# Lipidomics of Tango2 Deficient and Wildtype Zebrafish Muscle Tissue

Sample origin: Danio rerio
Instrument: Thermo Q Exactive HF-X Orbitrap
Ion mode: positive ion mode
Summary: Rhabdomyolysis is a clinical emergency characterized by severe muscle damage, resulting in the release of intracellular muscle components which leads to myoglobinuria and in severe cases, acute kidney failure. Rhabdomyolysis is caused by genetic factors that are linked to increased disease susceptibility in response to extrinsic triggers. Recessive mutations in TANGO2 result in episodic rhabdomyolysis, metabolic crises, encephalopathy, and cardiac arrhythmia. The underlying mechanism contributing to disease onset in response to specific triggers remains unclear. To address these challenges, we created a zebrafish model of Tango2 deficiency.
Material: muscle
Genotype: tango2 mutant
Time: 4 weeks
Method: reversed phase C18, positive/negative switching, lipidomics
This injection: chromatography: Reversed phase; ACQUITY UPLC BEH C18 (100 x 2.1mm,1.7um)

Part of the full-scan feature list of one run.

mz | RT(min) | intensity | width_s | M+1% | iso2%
760.676 | 13.81 | 6.6e5 | 8 | - | -
947.711 | 13.83 | 3.7e6 | 7 | 71 | -
930.755 | 13.83 | 2.2e6 | 11 | 80 | -
757.632 | 13.83 | 1.6e6 | 12 | - | -
795.648 | 13.83 | 1.5e6 | 14 | 57 | -
546.461 | 13.83 | 9.0e5 | 7 | - | -
752.677 | 13.86 | 4.9e6 | 14 | - | -
1020.803 | 13.86 | 2.5e6 | 7 | 52 | -
963.685 | 13.86 | 2.0e6 | 8 | - | -
818.807 | 13.86 | 1.7e6 | 7 | - | -
727.665 | 13.86 | 1.5e6 | 11 | - | -
1946.525 | 13.86 | 8.1e5 | 63 | - | -
1641.164 | 13.86 | 7.4e5 | 8 | - | -
1000.800 | 13.88 | 5.6e6 | 8 | 76 | 26
847.680 | 13.88 | 4.5e6 | 14 | 59 | -
825.698 | 13.88 | 2.1e6 | 15 | 58 | -
885.901 | 13.88 | 1.7e6 | 7 | - | -
863.653 | 13.88 | 1.7e6 | 10 | 50 | -
543.441 | 13.88 | 1.3e6 | 14 | - | -
985.276 | 13.88 | 1.2e6 | 30 | - | -
272.259 | 13.88 | 1.1e6 | 172 | - | -
647.504 | 13.90 | 8.5e6 | 8 | 59 | -
936.802 | 13.90 | 4.9e6 | 7 | 72 | -
1250.137 | 13.90 | 4.4e6 | 7 | 95 | -
569.457 | 13.90 | 3.7e6 | 9 | 45 | -
218.862 | 13.90 | 2.8e6 | 11 | - | -
933.752 | 13.90 | 2.3e6 | 7 | 55 | -
867.890 | 13.90 | 1.2e6 | 11 | - | -
670.632 | 13.90 | 8.6e5 | 71 | - | -
464.850 | 13.90 | 8.1e5 | 60 | - | -
924.767 | 13.92 | 7.4e6 | 7 | 64 | 23
927.742 | 13.92 | 6.4e6 | 8 | 64 | -
965.701 | 13.92 | 5.4e6 | 8 | 64 | -
858.723 | 13.92 | 4.2e6 | 5 | 61 | 42
732.724 | 13.92 | 3.4e6 | 5 | - | -
753.681 | 13.92 | 3.0e6 | 11 | - | -
935.782 | 13.92 | 2.9e6 | 7 | - | -
910.787 | 13.92 | 2.6e6 | 8 | 58 | -
1498.983 | 13.92 | 1.7e6 | 42 | - | -
1868.507 | 13.92 | 1.3e6 | 41 | - | -
463.843 | 13.92 | 1.1e6 | 111 | - | -
261.221 | 13.92 | 1.1e6 | 5 | - | -
1727.463 | 13.92 | 1.0e6 | 20 | - | -
790.561 | 13.92 | 7.9e5 | 115 | - | -
571.083 | 13.92 | 7.8e5 | 145 | - | -
724.718 | 13.95 | 9.0e6 | 5 | 44 | -
906.755 | 13.95 | 7.7e6 | 15 | 61 | -
680.692 | 13.95 | 5.4e6 | 7 | 48 | -
1018.972 | 13.95 | 3.2e6 | 26 | 73 | -
999.743 | 13.95 | 3.1e6 | 8 | 79 | -
706.708 | 13.95 | 3.1e6 | 5 | - | -
662.681 | 13.95 | 3.0e6 | 5 | - | -
645.488 | 13.95 | 2.8e6 | 9 | 51 | -
1015.717 | 13.95 | 2.0e6 | 7 | - | -
745.707 | 13.95 | 1.1e6 | 25 | - | -
1513.618 | 13.95 | 8.8e5 | 26 | - | -
1208.332 | 13.95 | 8.8e5 | 25 | - | -
1642.166 | 13.95 | 8.1e5 | 9 | - | -
880.719 | 13.97 | 8.6e6 | 5 | 73 | -
778.692 | 13.97 | 7.6e6 | 13 | 55 | -
885.673 | 13.97 | 6.9e6 | 7 | 64 | -
973.726 | 13.97 | 5.4e6 | 7 | 61 | -
956.771 | 13.97 | 2.6e6 | 11 | 57 | -
783.648 | 13.97 | 2.1e6 | 11 | 60 | -
695.504 | 13.97 | 2.0e6 | 5 | - | -
845.729 | 13.97 | 1.3e6 | 16 | - | -
560.476 | 13.97 | 1.1e6 | 16 | - | -
989.702 | 13.99 | 2.7e6 | 5 | 73 | 31
674.682 | 13.99 | 2.4e6 | 7 | - | -
912.713 | 13.99 | 8.7e5 | 8 | - | -
621.488 | 14.01 | 5.2e6 | 17 | 45 | -
835.680 | 14.01 | 2.1e6 | 18 | - | -
928.778 | 14.01 | 1.9e6 | 5 | - | -
1282.351 | 14.01 | 9.5e5 | 11 | - | -
1142.369 | 14.04 | 9.4e6 | 5 | - | -
804.708 | 14.04 | 6.3e6 | 15 | 52 | -
815.858 | 14.04 | 5.0e6 | 7 | 61 | -
962.910 | 14.04 | 3.4e6 | 5 | - | -
809.663 | 14.04 | 2.0e6 | 14 | 49 | -
664.639 | 14.04 | 1.3e6 | 36 | - | -
887.711 | 14.06 | 9.1e6 | 8 | 65 | -
865.730 | 14.06 | 4.7e6 | 9 | - | -
903.685 | 14.06 | 3.6e6 | 8 | 82 | 33
992.958 | 14.06 | 3.0e6 | 19 | 71 | 33
877.670 | 14.06 | 2.1e6 | 12 | 73 | -
703.628 | 14.06 | 1.9e6 | 302 | - | -
1044.990 | 14.06 | 1.9e6 | 49 | - | -
938.780 | 14.06 | 1.9e6 | 8 | 72 | -
583.472 | 14.06 | 1.8e6 | 9 | - | -
586.492 | 14.06 | 1.3e6 | 11 | - | -
719.691 | 14.06 | 1.1e6 | 12 | - | -
813.697 | 14.06 | 8.4e5 | 14 | - | -
932.771 | 14.08 | 5.9e6 | 11 | 66 | -
1250.136 | 14.08 | 5.6e6 | 8 | 96 | 47
861.695 | 14.08 | 5.1e6 | 14 | 66 | -
745.632 | 14.08 | 3.2e6 | 7 | 57 | -
557.457 | 14.08 | 2.9e6 | 9 | - | -
836.684 | 14.08 | 1.3e6 | 16 | - | -
918.812 | 14.08 | 1.3e6 | 5 | - | -
912.766 | 14.08 | 1.3e6 | 11 | - | -
859.751 | 14.08 | 1.1e6 | 7 | - | -
689.644 | 14.08 | 9.7e5 | 11 | - | -
467.410 | 14.10 | 4.9e6 | 8 | 30 | -
1022.819 | 14.10 | 3.0e6 | 8 | - | -
925.931 | 14.10 | 1.4e6 | 24 | 63 | -
913.727 | 14.10 | 1.3e6 | 24 | - | -
788.617 | 14.13 | 2.3e6 | 19 | - | -
897.936 | 14.13 | 1.5e6 | 5 | - | -
1045.993 | 14.13 | 1.4e6 | 52 | - | -
283.283 | 14.13 | 1.1e6 | 19 | - | -
787.624 | 14.13 | 1.1e6 | 7 | - | -
943.703 | 14.13 | 1.0e6 | 11 | - | -
822.717 | 14.13 | 9.4e5 | 7 | - | -
1388.577 | 14.13 | 8.6e5 | 12 | - | -
895.921 | 14.13 | 7.9e5 | 5 | - | -
738.734 | 14.15 | 5.0e6 | 7 | 57 | -
771.648 | 14.15 | 4.2e6 | 9 | 55 | -
694.708 | 14.15 | 3.8e6 | 7 | - | -
493.426 | 14.15 | 3.1e6 | 11 | 34 | -
1447.963 | 14.15 | 8.9e5 | 23 | - | -
538.539 | 14.15 | 8.2e5 | 7 | - | -
1123.035 | 14.17 | 2.0e6 | 20 | - | -
1514.118 | 14.17 | 1.7e6 | 173 | - | -
813.637 | 14.17 | 1.6e6 | 9 | - | -
1521.975 | 14.17 | 1.2e6 | 45 | - | -
958.787 | 14.17 | 1.0e6 | 19 | - | -
985.276 | 14.17 | 9.8e5 | 16 | - | -
1247.179 | 14.17 | 8.4e5 | 11 | - | -
827.713 | 14.19 | 7.1e6 | 8 | 57 | 21
865.669 | 14.19 | 6.5e6 | 8 | 61 | 21
797.664 | 14.19 | 5.5e6 | 11 | 63 | -
951.884 | 14.19 | 4.1e6 | 7 | 74 | -
900.768 | 14.19 | 3.4e6 | 7 | - | -
833.721 | 14.19 | 2.6e6 | 7 | - | -
1124.041 | 14.19 | 2.4e6 | 19 | 74 | -
982.788 | 14.19 | 2.4e6 | 9 | 54 | -
1450.984 | 14.19 | 1.7e6 | 43 | - | -
1155.988 | 14.19 | 1.6e6 | 9 | 87 | -
677.644 | 14.19 | 1.5e6 | 8 | - | -
1000.802 | 14.19 | 1.4e6 | 7 | - | -
823.679 | 14.21 | 6.2e6 | 12 | 63 | 18
1140.013 | 14.21 | 5.5e6 | 11 | 66 | 39
688.697 | 14.21 | 4.3e6 | 7 | - | -
889.822 | 14.21 | 3.1e6 | 13 | 74 | -
519.441 | 14.21 | 2.8e6 | 13 | - | -
839.654 | 14.21 | 2.2e6 | 11 | 54 | -
759.643 | 14.21 | 1.5e6 | 11 | - | -
769.747 | 14.21 | 1.4e6 | 5 | - | -
1641.667 | 14.21 | 1.2e6 | 42 | - | -
795.719 | 14.21 | 1.2e6 | 7 | - | -
926.782 | 14.24 | 6.9e6 | 11 | 61 | 19
938.821 | 14.24 | 4.0e6 | 11 | 80 | -
860.738 | 14.24 | 3.4e6 | 7 | - | -
218.859 | 14.24 | 2.2e6 | 8 | - | -
613.519 | 14.24 | 1.5e6 | 15 | - | -
1191.086 | 14.24 | 1.5e6 | 11 | 84 | -
913.805 | 14.24 | 1.4e6 | 13 | - | -
743.678 | 14.24 | 1.4e6 | 92 | - | -
908.771 | 14.26 | 9.3e6 | 26 | 59 | -
929.757 | 14.26 | 7.7e6 | 7 | 62 | -
649.519 | 14.26 | 7.3e6 | 8 | - | -
967.715 | 14.26 | 5.8e6 | 7 | 69 | 29
1499.994 | 14.26 | 2.8e6 | 43 | 81 | -
1002.810 | 14.26 | 2.6e6 | 7 | 61 | -
1449.980 | 14.26 | 2.3e6 | 38 | - | -
990.851 | 14.26 | 1.9e6 | 5 | - | -
1473.978 | 14.26 | 1.7e6 | 58 | - | -
1497.979 | 14.26 | 1.4e6 | 46 | - | -
1356.371 | 14.26 | 9.8e5 | 55 | - | -
941.700 | 14.28 | 7.0e6 | 8 | 68 | -
755.696 | 14.28 | 5.4e6 | 12 | 30 | -
976.797 | 14.28 | 4.6e6 | 7 | 63 | -
846.838 | 14.28 | 3.4e6 | 5 | 63 | -
481.425 | 14.28 | 2.9e6 | 15 | - | -
786.667 | 14.28 | 2.7e6 | 13 | - | -
975.743 | 14.28 | 2.1e6 | 15 | - | -
927.948 | 14.28 | 2.0e6 | 9 | - | -
508.445 | 14.28 | 1.5e6 | 36 | - | -
482.150 | 14.28 | 1.3e6 | 242 | - | -
981.864 | 14.28 | 9.5e5 | 9 | - | -
1261.028 | 14.28 | 9.3e5 | 13 | - | -
914.782 | 14.30 | 3.3e6 | 11 | - | -
911.778 | 14.30 | 2.4e6 | 11 | - | -
848.737 | 14.30 | 1.7e6 | 17 | - | -
843.733 | 14.30 | 1.2e6 | 8 | - | -
902.816 | 14.30 | 1.1e6 | 12 | - | -
790.560 | 14.30 | 9.6e5 | 11 | - | -
1041.929 | 14.30 | 9.3e5 | 12 | - | -
1467.007 | 14.30 | 9.1e5 | 15 | - | -
837.695 | 14.33 | 8.2e6 | 11 | 51 | -
841.729 | 14.33 | 4.9e6 | 11 | - | -
879.685 | 14.33 | 4.3e6 | 11 | 63 | -
853.670 | 14.33 | 2.9e6 | 11 | 62 | -
815.713 | 14.33 | 2.1e6 | 5 | 73 | -
752.749 | 14.35 | 7.7e6 | 7 | 52 | -
708.723 | 14.35 | 6.1e6 | 7 | 49 | -
785.663 | 14.35 | 5.6e6 | 12 | - | -
507.441 | 14.35 | 4.0e6 | 16 | - | -
690.713 | 14.35 | 3.5e6 | 7 | - | -
734.739 | 14.35 | 2.3e6 | 5 | - | -
936.775 | 14.35 | 2.3e6 | 8 | - | -
1477.000 | 14.35 | 1.7e6 | 54 | - | -
801.636 | 14.35 | 1.6e6 | 11 | - | -
490.818 | 14.35 | 9.9e5 | 15 | - | -
645.489 | 14.35 | 7.7e5 | 5 | - | -
1022.819 | 14.37 | 4.4e6 | 7 | 76 | -
585.488 | 14.39 | 9.3e6 | 9 | 44 | -
589.520 | 14.39 | 8.5e6 | 11 | 43 | -
811.679 | 14.39 | 5.8e6 | 11 | 67 | -
587.504 | 14.39 | 5.7e6 | 16 | - | -
651.535 | 14.39 | 5.0e6 | 54 | 50 | -
867.744 | 14.39 | 4.7e6 | 11 | - | -
905.700 | 14.39 | 4.3e6 | 11 | 60 | -
887.785 | 14.39 | 3.1e6 | 8 | - | -
940.796 | 14.39 | 2.9e6 | 8 | 70 | -
1071.007 | 14.39 | 2.1e6 | 43 | 74 | -
827.653 | 14.39 | 1.9e6 | 9 | 60 | -
1001.758 | 14.39 | 1.7e6 | 8 | - | -
979.770 | 14.39 | 1.6e6 | 5 | - | -
1260.527 | 14.39 | 1.3e6 | 70 | - | -
687.630 | 14.39 | 1.2e6 | 27 | - | -
951.985 | 14.39 | 1.1e6 | 9 | - | -
911.791 | 14.42 | 6.1e6 | 30 | - | -
1024.832 | 14.42 | 3.6e6 | 11 | 68 | -
533.457 | 14.42 | 3.3e6 | 20 | 40 | -
1097.022 | 14.42 | 2.7e6 | 26 | 78 | -
702.713 | 14.42 | 2.3e6 | 5 | - | -
1032.989 | 14.42 | 2.1e6 | 23 | 69 | -
960.802 | 14.42 | 1.7e6 | 16 | - | -
918.758 | 14.42 | 1.1e6 | 11 | - | -
857.906 | 14.44 | 6.1e6 | 7 | 54 | -
894.812 | 14.44 | 1.8e6 | 5 | - | -
915.740 | 14.44 | 1.7e6 | 17 | - | -
874.933 | 14.44 | 1.6e6 | 8 | - | -
1132.976 | 14.44 | 9.4e5 | 39 | - | -
950.794 | 14.46 | 7.9e6 | 8 | - | -
934.787 | 14.46 | 7.6e6 | 12 | 65 | -
1502.009 | 14.46 | 2.0e6 | 65 | - | -
538.539 | 14.46 | 9.0e5 | 15 | - | -
1290.408 | 14.48 | 9.2e6 | 5 | 111 | -
773.664 | 14.51 | 7.5e6 | 7 | 54 | -
646.633 | 14.51 | 2.4e6 | 236 | - | -
789.639 | 14.51 | 2.1e6 | 7 | - | -
824.732 | 14.51 | 1.8e6 | 5 | - | -
467.410 | 14.51 | 1.7e6 | 23 | - | -
836.733 | 14.51 | 1.6e6 | 22 | - | -
939.984 | 14.51 | 1.5e6 | 8 | - | -
967.977 | 14.51 | 1.2e6 | 17 | - | -
283.283 | 14.51 | 9.6e5 | 13 | - | -
1526.008 | 14.51 | 8.9e5 | 16 | - | -
563.551 | 14.53 | 4.9e6 | 7 | - | -
1469.022 | 14.53 | 1.2e6 | 39 | 100 | -
916.745 | 14.53 | 1.0e6 | 12 | - | -
966.865 | 14.53 | 8.7e5 | 24 | - | -
683.609 | 14.55 | 3.8e6 | 406 | - | -
766.764 | 14.55 | 3.7e6 | 5 | - | -
912.794 | 14.55 | 3.5e6 | 19 | - | -
841.669 | 14.55 | 3.4e6 | 12 | 60 | -
218.861 | 14.55 | 3.4e6 | 19 | - | -
815.653 | 14.55 | 3.1e6 | 11 | 65 | -
722.738 | 14.55 | 3.0e6 | 7 | - | -
823.750 | 14.55 | 2.8e6 | 12 | - | -
850.747 | 14.55 | 2.7e6 | 9 | - | -
1478.010 | 14.55 | 2.3e6 | 69 | - | -
961.804 | 14.55 | 1.7e6 | 20 | - | -
550.629 | 14.55 | 1.2e6 | 20 | - | -
259.105 | 14.55 | 1.2e6 | 69 | - | -
1521.974 | 14.55 | 1.2e6 | 17 | - | -
682.599 | 14.55 | 1.1e6 | 181 | - | -
657.592 | 14.55 | 1.1e6 | 16 | - | -
940.835 | 14.57 | 5.4e6 | 9 | 85 | -
876.771 | 14.57 | 2.9e6 | 13 | - | -
243.288 | 14.57 | 2.3e6 | 457 | - | -
1743.510 | 14.57 | 1.7e6 | 5 | - | -
1041.928 | 14.57 | 1.2e6 | 23 | - | -
648.648 | 14.57 | 1.2e6 | 63 | - | -
992.017 | 14.57 | 1.1e6 | 8 | - | -
1641.666 | 14.57 | 8.5e5 | 8 | - | -
640.586 | 14.57 | 8.3e5 | 22 | - | -
363.330 | 14.57 | 8.1e5 | 17 | - | -
862.753 | 14.59 | 7.2e6 | 7 | 61 | -
716.728 | 14.59 | 4.5e6 | 7 | - | -
915.823 | 14.59 | 3.9e6 | 8 | - | -
837.732 | 14.59 | 2.9e6 | 8 | 71 | -
339.289 | 14.59 | 2.8e6 | 11 | - | -
1475.993 | 14.59 | 2.5e6 | 38 | - | -
1006.976 | 14.59 | 2.3e6 | 15 | - | -
313.274 | 14.59 | 2.2e6 | 39 | - | -
1758.473 | 14.59 | 2.1e6 | 5 | 75 | -
1733.469 | 14.59 | 1.8e6 | 7 | - | -
1652.446 | 14.59 | 1.7e6 | 61 | 81 | -
261.221 | 14.59 | 1.6e6 | 5 | - | -
1945.528 | 14.59 | 1.1e6 | 20 | - | -
832.241 | 14.59 | 9.8e5 | 12 | - | -
649.519 | 14.62 | 8.6e6 | 8 | 54 | -
625.519 | 14.62 | 7.9e6 | 19 | 43 | -
829.729 | 14.62 | 6.8e6 | 8 | 85 | -
867.685 | 14.62 | 6.6e6 | 12 | 66 | 25
849.765 | 14.62 | 6.3e6 | 8 | - | -
943.717 | 14.62 | 4.9e6 | 16 | 64 | -
1451.995 | 14.62 | 3.2e6 | 59 | 96 | -
553.510 | 14.62 | 2.6e6 | 8 | - | -
978.812 | 14.62 | 2.5e6 | 17 | - | -
1503.014 | 14.62 | 1.8e6 | 27 | - | -
1004.826 | 14.62 | 1.8e6 | 8 | - | -
545.457 | 14.62 | 1.4e6 | 9 | - | -
666.658 | 14.62 | 1.1e6 | 218 | - | -
953.757 | 14.64 | 5.4e6 | 12 | 59 | -
969.731 | 14.64 | 2.5e6 | 12 | 87 | -
938.791 | 14.64 | 1.6e6 | 5 | - | -
979.771 | 14.64 | 1.3e6 | 8 | - | -
1471.036 | 14.64 | 1.3e6 | 55 | - | -
1364.427 | 14.66 | 8.4e6 | 7 | 125 | -
998.818 | 14.66 | 5.7e6 | 7 | - | -
931.769 | 14.66 | 3.5e6 | 13 | 73 | -
507.441 | 14.66 | 9.7e5 | 9 | - | -
369.352 | 14.68 | 8.3e6 | 9 | 30 | -
714.619 | 14.68 | 2.6e6 | 7 | - | -
595.530 | 14.68 | 1.9e6 | 5 | - | -
980.826 | 14.68 | 1.1e6 | 11 | - | -
1801.487 | 14.68 | 8.6e5 | 12 | - | -
787.679 | 14.71 | 6.8e6 | 11 | 49 | -
869.760 | 14.71 | 6.4e6 | 9 | - | -
907.716 | 14.71 | 4.8e6 | 9 | 70 | 27
942.810 | 14.71 | 3.3e6 | 9 | 74 | -
1000.831 | 14.71 | 2.9e6 | 13 | 80 | -
803.653 | 14.71 | 2.1e6 | 11 | 61 | -
771.706 | 14.71 | 1.4e6 | 8 | - | -
654.554 | 14.71 | 1.3e6 | 35 | - | -
1356.371 | 14.71 | 1.1e6 | 7 | - | -
679.566 | 14.71 | 1.1e6 | 7 | - | -
259.106 | 14.71 | 8.7e5 | 211 | - | -
936.802 | 14.73 | 7.7e6 | 13 | 64 | -
736.754 | 14.73 | 6.4e6 | 5 | 46 | -
881.701 | 14.73 | 4.9e6 | 9 | 52 | -
780.781 | 14.73 | 4.6e6 | 5 | 49 | -
843.744 | 14.73 | 3.5e6 | 8 | - | -
916.797 | 14.73 | 3.4e6 | 9 | 57 | -
930.760 | 14.73 | 2.9e6 | 23 | - | -
559.472 | 14.73 | 2.8e6 | 7 | - | -
1050.850 | 14.73 | 2.3e6 | 7 | - | -
718.743 | 14.73 | 2.1e6 | 7 | - | -
677.550 | 14.73 | 1.5e6 | 7 | - | -
655.565 | 14.73 | 1.3e6 | 9 | - | -
971.745 | 14.73 | 1.1e6 | 9 | - | -
665.461 | 14.73 | 1.1e6 | 31 | - | -
904.831 | 14.73 | 8.5e5 | 7 | - | -
839.711 | 14.75 | 9.1e6 | 13 | 60 | -
829.669 | 14.75 | 3.9e6 | 9 | 55 | -
855.685 | 14.75 | 3.5e6 | 12 | 64 | -
963.818 | 14.75 | 1.6e6 | 24 | - | -
1052.860 | 14.75 | 1.2e6 | 7 | - | -
1505.028 | 14.75 | 7.8e5 | 11 | - | -
614.524 | 14.77 | 1.1e6 | 11 | - | -
891.785 | 14.77 | 1.1e6 | 8 | - | -
730.744 | 14.80 | 2.2e6 | 5 | - | -
585.488 | 14.80 | 1.8e6 | 13 | - | -
1010.027 | 14.80 | 1.3e6 | 9 | 68 | -
899.952 | 14.82 | 6.1e6 | 5 | - | -
1331.252 | 14.82 | 3.9e6 | 9 | 105 | 65
1026.848 | 14.82 | 2.1e6 | 20 | 62 | -
916.979 | 14.82 | 2.1e6 | 9 | - | -
1427.993 | 14.82 | 9.7e5 | 9 | - | -
1631.551 | 14.84 | 7.3e6 | 5 | - | -
1444.441 | 14.84 | 2.9e6 | 5 | - | -
962.818 | 14.84 | 2.8e6 | 11 | - | -
613.519 | 14.84 | 2.6e6 | 15 | - | -
917.756 | 14.84 | 2.6e6 | 12 | 60 | -
911.875 | 14.84 | 2.5e6 | 5 | 82 | -
681.596 | 14.84 | 2.2e6 | 373 | - | -
982.032 | 14.84 | 2.1e6 | 8 | - | -
1480.025 | 14.84 | 1.8e6 | 58 | 92 | 70
813.775 | 14.84 | 1.7e6 | 5 | - | -
843.814 | 14.84 | 1.7e6 | 7 | - | -
1944.525 | 14.84 | 1.4e6 | 51 | - | -
1504.023 | 14.84 | 1.2e6 | 44 | - | -
1514.622 | 14.84 | 1.0e6 | 15 | - | -
1472.043 | 14.84 | 9.8e5 | 43 | - | -
272.259 | 14.84 | 9.7e5 | 197 | - | -
1438.445 | 14.86 | 9.1e6 | 7 | 142 | -
871.847 | 14.86 | 8.6e6 | 7 | 69 | -
833.748 | 14.86 | 7.9e6 | 5 | - | -
1573.432 | 14.86 | 5.7e6 | 16 | - | -
857.831 | 14.86 | 4.0e6 | 5 | 78 | -
870.824 | 14.86 | 3.6e6 | 5 | - | -
817.776 | 14.86 | 3.3e6 | 5 | - | -
1577.428 | 14.86 | 3.2e6 | 19 | 58 | -
913.887 | 14.86 | 2.7e6 | 5 | - | -
980.015 | 14.86 | 1.5e6 | 8 | - | -
899.875 | 14.86 | 1.3e6 | 5 | - | -
970.884 | 14.86 | 1.2e6 | 5 | - | -
618.554 | 14.86 | 1.1e6 | 9 | - | -
788.614 | 14.86 | 1.1e6 | 21 | - | -
495.266 | 14.86 | 9.6e5 | 11 | - | -
865.770 | 14.89 | 1.9e6 | 20 | - | -
857.760 | 14.91 | 8.2e6 | 12 | 78 | -
591.582 | 14.91 | 6.3e6 | 5 | - | -
1454.010 | 14.91 | 3.5e6 | 54 | 77 | -
817.670 | 14.91 | 3.0e6 | 7 | - | -
619.615 | 14.91 | 2.9e6 | 7 | - | -
